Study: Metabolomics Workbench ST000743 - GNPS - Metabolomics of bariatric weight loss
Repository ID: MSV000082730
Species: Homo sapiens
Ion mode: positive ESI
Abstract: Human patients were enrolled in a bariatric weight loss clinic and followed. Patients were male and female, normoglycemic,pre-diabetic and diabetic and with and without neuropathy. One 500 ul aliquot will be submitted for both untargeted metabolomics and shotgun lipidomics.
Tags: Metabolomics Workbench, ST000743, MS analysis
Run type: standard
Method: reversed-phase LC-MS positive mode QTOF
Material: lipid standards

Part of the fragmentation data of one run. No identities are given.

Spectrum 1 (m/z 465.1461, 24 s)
[104.993 : 55; 186.995 : 171; 301.141 : 1000; 465.147 : 183]

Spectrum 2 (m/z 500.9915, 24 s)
[104.992 : 188; 172.977 : 85; 186.996 : 598; 223.097 : 55; 254.983 : 429; 268.998 : 1000; 336.988 : 72; 351.005 : 135; 418.989 : 446; 433.006 : 245; 500.994 : 999]

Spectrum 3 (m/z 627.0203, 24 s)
[135.002 : 271; 186.995 : 77; 217.005 : 56; 268.997 : 176; 299.008 : 923; 299.086 : 41; 381.009 : 53; 381.083 : 39; 432.999 : 56; 433.017 : 40; 463.015 : 483; 463.065 : 46; 485.009 : 40; 545.016 : 465; 566.932 : 46; 627.023 : 1000]

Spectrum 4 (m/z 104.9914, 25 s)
[61.087 : 46; 64.018 : 976; 77.040 : 54; 104.994 : 1000]

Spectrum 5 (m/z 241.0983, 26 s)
[98.975 : 708; 140.001 : 471; 158.998 : 81; 159.032 : 111; 180.978 : 1000; 181.027 : 83; 200.019 : 46; 200.059 : 88; 241.098 : 864]

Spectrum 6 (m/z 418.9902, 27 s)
[90.976 : 78; 104.992 : 287; 128.954 : 292; 149.024 : 204; 186.992 : 930; 232.973 : 427; 254.984 : 963; 255.127 : 87; 268.996 : 1000; 292.975 : 209; 293.005 : 77; 298.911 : 94; 301.158 : 94; 314.969 : 441; 337.124 : 249; 356.862 : 179; 359.024 : 77; 359.101 : 154]

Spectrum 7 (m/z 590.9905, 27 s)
[211.130 : 99; 262.980 : 230; 313.016 : 90; 338.976 : 94; 344.987 : 1000; 362.904 : 130; 404.954 : 103; 409.155 : 333; 410.918 : 103; 421.033 : 174; 424.927 : 70; 426.891 : 141; 466.930 : 220; 486.891 : 188; 502.984 : 152; 508.986 : 652; 528.843 : 156; 572.815 : 163]

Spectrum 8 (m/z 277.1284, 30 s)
[98.973 : 95; 98.986 : 64; 111.011 : 135; 115.036 : 195; 129.019 : 87; 139.000 : 45; 157.014 : 88; 157.049 : 1000; 158.016 : 105; 203.088 : 234; 217.047 : 113; 217.061 : 132; 221.120 : 171; 259.089 : 62]

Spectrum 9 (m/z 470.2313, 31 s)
[59.061 : 208; 113.059 : 109; 301.147 : 56; 409.170 : 153; 410.167 : 1000; 453.224 : 46; 453.343 : 69]

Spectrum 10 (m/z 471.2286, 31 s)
[59.062 : 213; 263.010 : 20; 348.895 : 24; 411.094 : 13; 411.172 : 141; 471.228 : 1000]

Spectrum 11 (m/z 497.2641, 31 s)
[111.054 : 80; 111.092 : 1000; 387.176 : 54; 409.165 : 167; 436.949 : 57; 436.986 : 43]

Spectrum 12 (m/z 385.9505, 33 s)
[88.113 : 44; 88.118 : 131; 102.128 : 188; 290.938 : 317; 323.970 : 167; 325.977 : 335; 351.220 : 1000; 368.415 : 356; 369.127 : 624; 369.225 : 178]
